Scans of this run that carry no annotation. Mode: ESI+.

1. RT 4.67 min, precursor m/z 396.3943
59.0634;100, 396.3946;35, 149.0245;12, 379.2083;6, 249.0738;5

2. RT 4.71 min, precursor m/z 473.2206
417.1587;100, 473.2207;32, 361.0961;12, 147.0205;11, 305.0348;5, 229.0019;4, 165.0304;4, 147.1172;4

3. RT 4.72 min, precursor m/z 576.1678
479.0784;100, 576.1707;85, 520.1035;80, 463.0490;28, 315.0590;7, 299.0261;6, 497.0913;4

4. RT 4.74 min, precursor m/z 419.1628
419.1641;100, 149.0240;36, 293.1749;13, 337.1841;12, 363.1062;11, 275.1662;10, 127.1469;8, 215.1441;6, 71.0872;6, 231.0078;5

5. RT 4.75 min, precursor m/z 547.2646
547.2587;100, 427.0140;29, 59.0617;15, 487.0475;14, 400.2796;11, 232.9789;11, 485.3594;9, 59.0702;4, 487.0341;3

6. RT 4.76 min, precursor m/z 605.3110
605.3106;100, 269.1302;8, 399.1579;6, 399.1379;5, 411.0485;5, 225.0659;2, 335.1723;2, 217.0225;2, 161.0992;2, 281.1215;2

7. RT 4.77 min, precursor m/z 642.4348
625.3235;100, 569.2534;14, 513.1946;12, 512.1919;11, 642.4443;7, 568.2604;6, 624.3140;6, 505.3561;5, 625.3981;4

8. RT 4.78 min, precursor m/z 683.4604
623.3175;100, 622.3152;34, 621.3137;21, 567.2576;18, 511.1967;16, 510.1943;15, 662.7957;13, 624.4364;11, 662.7764;9, 500.4523;9

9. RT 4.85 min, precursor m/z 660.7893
621.3072;100, 660.7891;60, 652.2702;41, 509.1794;31, 627.1591;24, 184.0741;14, 652.3067;10, 643.4660;10, 565.2500;8

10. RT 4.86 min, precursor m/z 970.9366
621.3131;100, 638.3322;27, 683.2408;12, 970.9351;11, 565.2380;11, 638.3510;7, 683.2132;6, 509.1839;6, 509.1992;6, 953.6431;5

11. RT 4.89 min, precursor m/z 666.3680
621.3090;100, 666.3665;95, 509.1836;11, 565.2464;8

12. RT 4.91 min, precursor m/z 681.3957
621.3081;100, 660.7838;23, 509.1850;23, 565.2452;19, 652.2711;13, 59.0633;10, 453.1222;6, 622.3126;5, 335.1762;4

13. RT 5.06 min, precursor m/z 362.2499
326.2302;100, 362.2479;89, 327.2470;50, 344.2422;36, 280.2328;35, 308.2270;30, 345.1865;19, 251.1931;19, 233.1846;16, 133.0995;15

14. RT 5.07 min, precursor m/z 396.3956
59.0627;100, 149.0231;64, 379.2152;35, 396.3958;33, 101.0594;22, 249.0747;15, 361.2394;12, 261.1505;10, 361.1924;7, 113.1321;7

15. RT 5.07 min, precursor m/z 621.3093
621.3066;100, 509.1836;22, 565.2470;16, 453.1244;10, 271.2024;4, 279.1125;4, 223.0514;3, 335.1754;3, 526.2205;3, 433.1499;2

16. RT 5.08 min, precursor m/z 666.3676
666.3618;100, 621.3073;73, 509.1782;13, 433.1541;5, 453.1314;3

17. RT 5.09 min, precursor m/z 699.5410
699.5363;100, 184.0753;52

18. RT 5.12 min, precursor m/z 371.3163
354.3727;100, 195.0365;39, 59.0624;36, 116.9676;30, 268.2621;23, 329.0122;18, 310.9819;17, 268.9502;10, 129.0537;8, 354.3401;6

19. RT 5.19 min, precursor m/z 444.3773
427.3076;100, 59.0627;69, 399.2464;63, 427.3778;42, 250.1768;29, 162.9439;21, 233.1508;18, 57.0772;15, 315.1980;12, 315.1820;12

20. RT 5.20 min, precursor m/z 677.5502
677.5490;100, 184.0735;37, 185.0759;11, 186.0782;5

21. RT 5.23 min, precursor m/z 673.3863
184.0734;100, 673.3765;80, 479.3721;65, 195.0331;33, 59.0674;5

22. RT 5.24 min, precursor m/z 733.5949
675.5420;100, 184.0730;31, 733.5916;17

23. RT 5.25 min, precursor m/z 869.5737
675.5427;100, 184.0731;22, 869.5675;19

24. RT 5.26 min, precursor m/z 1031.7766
1031.7852;100, 697.5357;19, 699.5251;8, 694.5178;6, 698.5450;6, 698.5217;5, 713.4982;4, 837.4667;3, 682.5506;2

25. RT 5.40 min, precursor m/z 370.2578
370.2606;100, 325.3361;28, 361.2473;26, 162.9480;24, 262.2541;15, 86.0956;7, 118.9301;4, 222.0178;2, 116.9682;2, 294.2162;2

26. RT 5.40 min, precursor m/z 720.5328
720.5308;100, 621.3528;24, 518.4940;15, 500.4788;8, 184.0755;7, 621.3264;6, 691.0150;5, 690.9839;5, 184.0687;3, 489.2469;3

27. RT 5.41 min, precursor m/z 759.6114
701.5572;100, 184.0729;28

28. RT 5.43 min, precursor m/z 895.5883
701.5600;100, 184.0736;21, 895.5892;17

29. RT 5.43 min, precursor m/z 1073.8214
723.5378;100, 1073.8301;78, 723.5638;60, 664.4811;23, 584.2458;16, 739.5311;15, 664.4513;12, 540.4658;12, 1013.6418;8, 723.4908;8

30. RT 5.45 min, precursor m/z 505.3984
505.4040;100, 59.0629;50, 444.9854;19, 408.3443;14, 195.0351;8, 463.3753;5, 425.3564;5, 425.3812;3, 370.2533;3, 298.8222;3

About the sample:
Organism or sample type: Homo sapiens
This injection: time: baseline; material: serum; clinical group: no significant arthralgia, stayed on therapy; treatment: before aromatase inhibitor therapy; method: positive mode
Project: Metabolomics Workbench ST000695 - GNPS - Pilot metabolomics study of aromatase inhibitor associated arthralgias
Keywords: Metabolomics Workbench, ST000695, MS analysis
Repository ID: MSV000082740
